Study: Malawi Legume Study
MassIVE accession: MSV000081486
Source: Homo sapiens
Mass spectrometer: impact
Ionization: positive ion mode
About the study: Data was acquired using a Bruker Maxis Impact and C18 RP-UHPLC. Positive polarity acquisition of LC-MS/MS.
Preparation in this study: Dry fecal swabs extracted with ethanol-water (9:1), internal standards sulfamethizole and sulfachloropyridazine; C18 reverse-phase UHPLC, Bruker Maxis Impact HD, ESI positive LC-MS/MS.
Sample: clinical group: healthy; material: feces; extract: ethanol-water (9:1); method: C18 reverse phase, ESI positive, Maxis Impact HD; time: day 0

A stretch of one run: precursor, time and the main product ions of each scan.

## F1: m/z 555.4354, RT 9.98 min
{Peak: 555.4371 / 999, Peak: 553.8474 / 234, Peak: 553.6411 / 158, Peak: 553.3893 / 78, Peak: 553.3441 / 243, Peak: 553.2879 / 80, Peak: 553.2563 / 133, Peak: 552.6396 / 365, Peak: 551.6323 / 135, Peak: 534.5169 / 85, Peak: 524.8589 / 61, Peak: 496.2351 / 85, Peak: 373.9444 / 70, Peak: 353.7926 / 61, Peak: 342.9752 / 59, Peak: 328.2549 / 65, Peak: 328.2255 / 72, Peak: 327.2211 / 327, Peak: 323.1394 / 65, Peak: 309.1440 / 68, Peak: 299.3448 / 63, Peak: 278.2804 / 89, Peak: 273.1780 / 144, Peak: 240.2710 / 59, Peak: 226.9572 / 72, Peak: 185.1112 / 59, Peak: 115.0721 / 59, Peak: 90.9765 / 91}

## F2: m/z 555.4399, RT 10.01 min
{Peak: 555.4348 / 999, Peak: 553.8450 / 81, Peak: 553.6337 / 126, Peak: 553.3268 / 133, Peak: 553.2297 / 69, Peak: 553.0205 / 64, Peak: 552.6298 / 573, Peak: 551.7821 / 52, Peak: 551.6333 / 226, Peak: 535.5312 / 52, Peak: 513.0069 / 88, Peak: 508.9482 / 48, Peak: 370.1928 / 48, Peak: 328.2349 / 57, Peak: 328.2101 / 86, Peak: 327.2280 / 521, Peak: 301.3523 / 52, Peak: 301.2083 / 50, Peak: 299.1850 / 57, Peak: 283.2583 / 52, Peak: 275.1816 / 71, Peak: 273.1824 / 321, Peak: 255.0592 / 45, Peak: 227.9545 / 45, Peak: 215.0975 / 45, Peak: 205.0772 / 50, Peak: 195.0916 / 74, Peak: 163.8602 / 48}

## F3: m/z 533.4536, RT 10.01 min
{Peak: 533.4568 / 999, Peak: 531.4886 / 137, Peak: 531.3925 / 155, Peak: 531.3069 / 35, Peak: 530.5974 / 37, Peak: 519.3989 / 37, Peak: 493.0016 / 37, Peak: 474.2981 / 35, Peak: 471.7991 / 37, Peak: 436.9907 / 45, Peak: 379.1715 / 43, Peak: 375.2405 / 45, Peak: 362.9335 / 65, Peak: 345.1632 / 33, Peak: 305.2496 / 39, Peak: 282.2794 / 61, Peak: 263.2456 / 67, Peak: 258.9558 / 35, Peak: 249.0941 / 71, Peak: 211.1298 / 47, Peak: 196.1018 / 33, Peak: 185.1536 / 57, Peak: 164.9894 / 43, Peak: 158.9639 / 37, Peak: 157.0737 / 51, Peak: 121.0845 / 57, Peak: 110.0972 / 55, Peak: 90.9766 / 41}

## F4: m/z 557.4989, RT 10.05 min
{Peak: 557.4976 / 999, Peak: 555.8605 / 401, Peak: 555.5143 / 196, Peak: 555.4344 / 250, Peak: 555.1285 / 259, Peak: 554.8765 / 303, Peak: 554.4136 / 446, Peak: 554.3481 / 446, Peak: 512.3659 / 232, Peak: 488.3509 / 232, Peak: 472.9927 / 277, Peak: 403.9589 / 268, Peak: 355.1156 / 205, Peak: 353.0472 / 205, Peak: 352.8830 / 187, Peak: 327.2278 / 312, Peak: 299.1983 / 232, Peak: 298.0031 / 241, Peak: 282.2740 / 214, Peak: 253.1017 / 187, Peak: 237.2438 / 196, Peak: 226.9497 / 196, Peak: 203.1739 / 187, Peak: 168.9658 / 241, Peak: 157.1036 / 285, Peak: 138.0599 / 330, Peak: 105.0556 / 196, Peak: 80.9494 / 366}

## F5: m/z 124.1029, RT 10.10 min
{Peak: 107.9653 / 405, Peak: 107.0568 / 329, Peak: 83.0585 / 999}

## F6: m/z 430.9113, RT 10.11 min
{Peak: 429.3920 / 65, Peak: 429.3560 / 55, Peak: 429.2761 / 53, Peak: 428.3786 / 57, Peak: 428.2096 / 46, Peak: 381.0060 / 48, Peak: 371.2220 / 46, Peak: 366.9982 / 41, Peak: 365.1193 / 50, Peak: 365.0220 / 43, Peak: 363.1233 / 57, Peak: 362.9475 / 62, Peak: 362.1792 / 48, Peak: 341.1491 / 74, Peak: 328.0211 / 53, Peak: 263.9525 / 50, Peak: 255.1046 / 55, Peak: 239.0930 / 60, Peak: 226.9497 / 999, Peak: 226.9191 / 77, Peak: 219.2091 / 48, Peak: 210.0532 / 60, Peak: 165.0875 / 57, Peak: 158.9654 / 129, Peak: 107.9651 / 72, Peak: 105.0091 / 84, Peak: 90.9765 / 105, Peak: 81.0686 / 50}

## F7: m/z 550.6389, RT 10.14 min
{Peak: 548.6642 / 127, Peak: 547.3479 / 74, Peak: 542.3398 / 94, Peak: 536.5464 / 154, Peak: 530.3390 / 151, Peak: 522.4606 / 114, Peak: 510.9741 / 80, Peak: 506.2491 / 84, Peak: 505.2330 / 74, Peak: 489.4366 / 94, Peak: 485.0616 / 74, Peak: 451.4777 / 101, Peak: 450.2994 / 80, Peak: 371.2358 / 77, Peak: 367.3612 / 107, Peak: 338.8723 / 97, Peak: 299.3479 / 127, Peak: 298.3499 / 999, Peak: 297.9721 / 104, Peak: 296.3297 / 127, Peak: 291.1883 / 77, Peak: 243.9456 / 101, Peak: 227.9540 / 87, Peak: 216.9236 / 84, Peak: 200.9547 / 114, Peak: 200.1123 / 127, Peak: 193.0829 / 90, Peak: 90.9758 / 94}

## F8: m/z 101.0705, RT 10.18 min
{Peak: 101.0710 / 999, Peak: 84.0429 / 47, Peak: 83.0852 / 39}

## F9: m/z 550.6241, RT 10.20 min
{Peak: 550.6300 / 999, Peak: 548.5557 / 10, Peak: 548.3879 / 11, Peak: 547.4921 / 12, Peak: 547.4633 / 10, Peak: 547.4098 / 13, Peak: 537.4354 / 10, Peak: 536.5383 / 36, Peak: 530.8627 / 9, Peak: 478.5241 / 8, Peak: 476.1812 / 13, Peak: 426.3855 / 9, Peak: 393.1782 / 9, Peak: 347.0951 / 11, Peak: 344.2248 / 10, Peak: 316.9773 / 8, Peak: 316.1662 / 18, Peak: 306.8994 / 11, Peak: 299.3557 / 15, Peak: 298.3435 / 32, Peak: 298.3140 / 20, Peak: 258.0967 / 12, Peak: 256.2621 / 14, Peak: 247.0887 / 9, Peak: 217.9881 / 11, Peak: 216.9251 / 8, Peak: 162.9955 / 9, Peak: 107.9666 / 9}

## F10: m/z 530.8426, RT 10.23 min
{Peak: 464.2198 / 63, Peak: 456.9149 / 58, Peak: 443.2139 / 92, Peak: 395.9669 / 55, Peak: 395.1843 / 100, Peak: 386.9624 / 55, Peak: 379.7932 / 53, Peak: 376.9585 / 69, Peak: 362.9264 / 103, Peak: 359.1859 / 82, Peak: 358.9655 / 55, Peak: 335.9742 / 61, Peak: 326.0411 / 95, Peak: 320.8900 / 58, Peak: 320.0039 / 61, Peak: 314.9492 / 55, Peak: 307.0914 / 63, Peak: 285.2650 / 76, Peak: 278.1588 / 53, Peak: 226.9539 / 999, Peak: 195.9730 / 163, Peak: 174.9491 / 87, Peak: 159.9627 / 63, Peak: 158.9663 / 248, Peak: 137.0576 / 87, Peak: 101.0701 / 58, Peak: 91.9815 / 61, Peak: 90.9764 / 58}

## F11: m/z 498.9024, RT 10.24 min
{Peak: 497.2151 / 83, Peak: 496.1744 / 80, Peak: 480.4941 / 73, Peak: 457.2868 / 142, Peak: 437.2028 / 114, Peak: 432.9646 / 97, Peak: 363.9796 / 125, Peak: 362.9265 / 76, Peak: 362.0409 / 90, Peak: 361.1679 / 76, Peak: 331.8174 / 76, Peak: 327.8909 / 73, Peak: 294.9388 / 104, Peak: 292.9750 / 73, Peak: 261.1512 / 111, Peak: 231.0723 / 87, Peak: 226.9527 / 999, Peak: 223.0161 / 76, Peak: 222.8460 / 166, Peak: 207.1016 / 90, Peak: 203.1211 / 83, Peak: 190.9881 / 94, Peak: 158.9668 / 506, Peak: 150.0557 / 114, Peak: 113.0718 / 69, Peak: 101.0700 / 114, Peak: 90.9778 / 389, Peak: 87.0440 / 132}

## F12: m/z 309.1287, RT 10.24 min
{Peak: 309.1320 / 999, Peak: 307.1477 / 50, Peak: 282.8450 / 50, Peak: 213.9731 / 98, Peak: 195.9693 / 69, Peak: 175.0424 / 132, Peak: 107.9666 / 167, Peak: 90.9755 / 72, Peak: 87.9764 / 88}
